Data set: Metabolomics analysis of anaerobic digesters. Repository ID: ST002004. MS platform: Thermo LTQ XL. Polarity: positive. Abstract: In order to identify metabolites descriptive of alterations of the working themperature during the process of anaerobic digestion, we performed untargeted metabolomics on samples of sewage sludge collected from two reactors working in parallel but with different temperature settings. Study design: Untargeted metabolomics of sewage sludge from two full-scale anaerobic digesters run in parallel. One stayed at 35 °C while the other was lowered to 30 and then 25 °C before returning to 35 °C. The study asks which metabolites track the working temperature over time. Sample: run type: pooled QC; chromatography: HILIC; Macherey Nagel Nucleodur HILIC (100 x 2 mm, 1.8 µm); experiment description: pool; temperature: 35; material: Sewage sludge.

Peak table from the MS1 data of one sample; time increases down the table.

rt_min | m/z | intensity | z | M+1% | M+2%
10.58 | 693.087 | 5.7e4 | - | - | -
10.58 | 268.935 | 3.3e4 | - | - | -
10.58 | 269.020 | 2.3e4 | - | - | -
10.58 | 90.976 | 2.2e4 | - | - | -
10.59 | 269.006 | 1.3e5 | - | - | -
10.59 | 186.986 | 7.6e4 | - | - | -
10.59 | 186.959 | 4.7e4 | - | - | -
10.59 | 391.103 | 3.2e4 | - | - | -
10.59 | 351.012 | 3.0e4 | - | - | -
10.59 | 283.051 | 1.9e4 | - | - | -
10.61 | 82.026 | 1.1e5 | - | - | -
10.61 | 165.015 | 3.8e4 | - | - | -
10.62 | 350.994 | 3.5e4 | - | - | -
10.62 | 460.119 | 2.0e4 | - | - | -
10.62 | 105.242 | 1.6e4 | - | - | -
10.63 | 434.008 | 1.3e5 | - | - | -
10.63 | 105.007 | 1.0e5 | - | - | -
10.63 | 326.066 | 4.2e4 | - | - | -
10.63 | 105.001 | 3.9e4 | - | - | -
10.63 | 543.981 | 2.6e4 | - | - | -
10.63 | 105.019 | 2.0e4 | - | - | -
10.63 | 51.115 | 1.4e4 | - | - | -
10.65 | 104.977 | 1.1e5 | - | - | -
10.65 | 331.081 | 6.2e4 | - | - | -
10.65 | 104.984 | 5.1e4 | - | - | -
10.65 | 350.991 | 4.4e4 | - | - | -
10.65 | 105.117 | 1.6e4 | - | - | -
10.68 | 104.989 | 2.3e5 | - | - | -
10.68 | 679.015 | 1.3e5 | 1 | 18 | -
10.68 | 105.023 | 1.2e5 | - | - | -
10.68 | 105.007 | 1.2e5 | - | - | -
10.68 | 104.961 | 1.1e5 | - | - | -
10.68 | 187.003 | 9.3e4 | - | - | -
10.68 | 104.984 | 8.2e4 | - | - | -
10.68 | 186.982 | 5.1e4 | - | - | -
10.68 | 186.977 | 4.2e4 | - | - | -
10.68 | 448.978 | 2.5e4 | - | - | -
10.68 | 121.974 | 2.0e4 | - | - | -
10.69 | 64.014 | 9.1e4 | - | - | -
10.69 | 408.960 | 3.8e4 | - | - | -
10.71 | 761.019 | 6.4e4 | - | - | -
10.71 | 246.951 | 4.7e4 | - | - | -
10.71 | 435.009 | 3.6e4 | - | - | -
10.71 | 65.012 | 2.8e4 | - | - | -
10.71 | 66.150 | 2.3e4 | - | - | -
10.72 | 597.010 | 3.2e5 | 1 | 16 | -
10.74 | 269.004 | 1.2e5 | - | - | -
10.74 | 254.983 | 4.0e4 | - | - | -
10.74 | 584.983 | 3.7e4 | - | - | -
10.75 | 244.954 | 1.1e5 | - | - | -
10.75 | 269.062 | 2.4e4 | - | - | -
10.75 | 164.029 | 2.4e4 | - | - | -
10.75 | 432.979 | 2.3e4 | - | - | -
10.75 | 514.982 | 1.8e4 | - | - | -
10.75 | 172.980 | 1.7e4 | - | - | -
10.76 | 186.984 | 4.9e4 | - | - | -
10.76 | 104.967 | 2.1e4 | - | - | -
10.76 | 517.011 | 2.0e4 | - | - | -
10.78 | 186.921 | 4.3e4 | - | - | -
10.78 | 64.023 | 3.1e4 | - | - | -
10.78 | 268.870 | 2.4e4 | - | - | -
10.78 | 194.687 | 1.8e4 | - | - | -
10.79 | 268.976 | 3.9e4 | - | - | -
10.79 | 187.007 | 3.9e4 | - | - | -
10.79 | 353.005 | 3.6e4 | - | - | -
10.79 | 187.008 | 3.4e4 | - | - | -
10.79 | 490.962 | 3.0e4 | - | - | -
10.79 | 413.086 | 2.8e4 | - | - | -
10.79 | 61.310 | 2.6e4 | - | - | -
10.81 | 142.938 | 3.2e4 | - | - | -
10.81 | 187.032 | 2.8e4 | - | - | -
10.81 | 187.009 | 2.7e4 | - | - | -
10.81 | 311.095 | 2.6e4 | - | - | -
10.81 | 62.981 | 2.0e4 | - | - | -
10.82 | 269.017 | 1.9e4 | - | - | -
10.84 | 371.079 | 3.7e4 | - | - | -
10.84 | 106.996 | 2.9e4 | - | - | -
10.84 | 186.976 | 2.9e4 | - | - | -
10.84 | 165.113 | 2.8e4 | - | - | -
10.84 | 495.087 | 2.3e4 | - | - | -
10.84 | 241.102 | 1.9e4 | - | - | -
10.85 | 325.073 | 4.2e4 | - | - | -
10.87 | 292.959 | 4.0e4 | - | - | -
10.87 | 453.082 | 1.5e4 | - | - | -
10.88 | 492.932 | 4.4e4 | - | - | -
10.88 | 351.010 | 3.5e4 | - | - | -
10.90 | 186.992 | 2.2e5 | - | - | -
10.90 | 142.938 | 2.0e5 | - | - | -
10.90 | 246.923 | 1.3e5 | - | - | -
10.90 | 328.926 | 9.2e4 | - | - | -
10.90 | 410.930 | 4.9e4 | - | - | -
10.90 | 656.939 | 1.9e4 | - | - | -
10.91 | 164.920 | 1.8e5 | - | - | -
10.91 | 79.989 | 1.3e5 | - | - | -
10.91 | 268.993 | 9.7e4 | - | - | -
10.91 | 62.060 | 1.4e4 | - | - | -
10.92 | 165.010 | 2.7e4 | - | - | -
10.94 | 414.077 | 2.8e4 | - | - | -
10.94 | 530.980 | 1.7e4 | - | - | -
10.94 | 194.691 | 1.4e4 | - | - | -
10.95 | 258.131 | 5.3e4 | - | - | -
10.95 | 374.963 | 3.0e4 | - | - | -
10.95 | 269.012 | 2.8e4 | - | - | -
10.98 | 93.809 | 1.6e4 | - | - | -
10.98 | 679.174 | 1.2e4 | - | - | -
11.00 | 658.091 | 3.5e4 | - | - | -
11.00 | 105.003 | 2.9e4 | - | - | -
11.00 | 453.634 | 2.1e4 | - | - | -
11.00 | 81.988 | 1.4e4 | - | - | -
11.03 | 104.990 | 2.9e5 | - | - | -
11.03 | 287.116 | 9.5e4 | - | - | -
11.03 | 268.981 | 2.5e4 | - | - | -
11.03 | 187.011 | 2.4e4 | - | - | -
11.04 | 594.204 | 4.7e4 | - | - | -
11.04 | 432.980 | 1.5e4 | - | - | -
11.05 | 79.989 | 1.8e5 | - | - | -
11.05 | 65.012 | 2.1e4 | - | - | -
11.05 | 219.017 | 1.7e4 | - | - | -
11.07 | 60.044 | 2.7e5 | - | - | -
11.07 | 187.000 | 1.1e5 | - | - | -
11.07 | 330.060 | 3.6e4 | - | - | -
11.07 | 187.003 | 3.6e4 | - | - | -
11.07 | 173.788 | 1.4e4 | - | - | -
11.08 | 615.184 | 5.6e4 | - | - | -
11.08 | 451.151 | 4.6e4 | - | - | -
11.08 | 130.159 | 3.7e4 | - | - | -
11.08 | 453.136 | 2.5e4 | - | - | -
11.08 | 369.014 | 2.1e4 | - | - | -
11.08 | 164.948 | 1.8e4 | - | - | -
11.08 | 165.016 | 1.7e4 | - | - | -
11.08 | 104.967 | 1.3e4 | - | - | -
11.10 | 268.977 | 1.8e4 | - | - | -
11.11 | 226.988 | 5.6e4 | - | - | -
11.11 | 410.930 | 3.1e4 | - | - | -
11.11 | 198.185 | 2.1e4 | - | - | -
11.11 | 375.251 | 1.9e4 | - | - | -
11.13 | 162.950 | 5.8e4 | - | - | -
11.13 | 74.096 | 5.1e4 | - | - | -
11.13 | 308.086 | 2.8e4 | - | - | -
11.13 | 508.990 | 2.3e4 | - | - | -
11.13 | 351.009 | 2.1e4 | - | - | -
11.13 | 413.078 | 2.0e4 | - | - | -
11.14 | 268.992 | 5.5e4 | - | - | -
11.14 | 451.647 | 3.5e4 | - | - | -
11.14 | 254.983 | 2.1e4 | - | - | -
11.14 | 187.006 | 2.1e4 | - | - | -
11.14 | 426.990 | 1.8e4 | - | - | -
11.16 | 79.989 | 2.6e5 | - | - | -
11.16 | 104.996 | 8.7e4 | - | - | -
11.16 | 82.945 | 3.8e4 | - | - | -
11.16 | 240.109 | 1.8e4 | - | - | -
11.17 | 186.983 | 3.3e4 | - | - | -
11.17 | 187.032 | 2.4e4 | - | - | -
11.17 | 186.958 | 2.3e4 | - | - | -
11.19 | 82.026 | 6.6e4 | - | - | -
11.19 | 597.172 | 3.7e4 | - | - | -
11.19 | 524.623 | 2.8e4 | - | - | -
11.19 | 374.963 | 2.4e4 | - | - | -
11.20 | 413.085 | 4.2e4 | - | - | -
11.20 | 268.973 | 1.7e4 | - | - | -
11.20 | 616.186 | 1.4e4 | - | - | -
11.20 | 106.086 | 1.2e4 | - | - | -
11.21 | 105.007 | 5.4e4 | - | - | -
11.21 | 121.974 | 1.9e4 | - | - | -
11.21 | 565.625 | 1.7e4 | - | - | -
11.21 | 535.586 | 1.4e4 | - | - | -
11.23 | 80.948 | 1.2e5 | - | - | -
11.23 | 426.987 | 3.2e4 | - | - | -
11.23 | 186.977 | 2.0e4 | - | - | -
11.23 | 106.045 | 1.3e4 | - | - | -
11.24 | 576.086 | 5.7e4 | - | - | -
11.24 | 443.629 | 2.2e4 | - | - | -
11.24 | 490.963 | 1.4e4 | - | - | -
11.26 | 128.953 | 4.6e4 | - | - | -
11.26 | 268.978 | 2.5e4 | - | - | -
11.26 | 412.582 | 2.3e4 | - | - | -
11.26 | 525.124 | 2.1e4 | - | - | -
11.27 | 494.083 | 1.8e5 | - | - | -
11.27 | 104.976 | 5.6e4 | - | - | -
11.27 | 104.986 | 5.0e4 | - | - | -
11.27 | 326.957 | 4.1e4 | - | - | -
11.27 | 286.106 | 2.8e4 | - | - | -
11.27 | 268.974 | 2.6e4 | - | - | -
11.27 | 330.061 | 2.6e4 | - | - | -
11.27 | 392.095 | 2.3e4 | - | - | -
11.27 | 173.787 | 1.9e4 | - | - | -
11.27 | 447.076 | 1.7e4 | - | - | -
11.29 | 452.635 | 5.9e4 | 2 | 62 | -
11.29 | 483.622 | 5.2e4 | 2 | 51 | -
11.29 | 391.102 | 3.5e4 | - | - | -
11.29 | 269.008 | 2.6e4 | - | - | -
11.29 | 164.948 | 2.5e4 | - | - | -
11.30 | 186.992 | 9.9e4 | - | - | -
11.30 | 268.993 | 4.6e4 | - | - | -
11.30 | 186.975 | 1.9e4 | - | - | -
11.30 | 279.159 | 1.8e4 | - | - | -
11.30 | 165.010 | 1.4e4 | - | - | -
11.33 | 332.074 | 5.8e4 | - | - | -
11.33 | 106.996 | 3.2e4 | - | - | -
11.33 | 535.085 | 3.1e4 | - | - | -
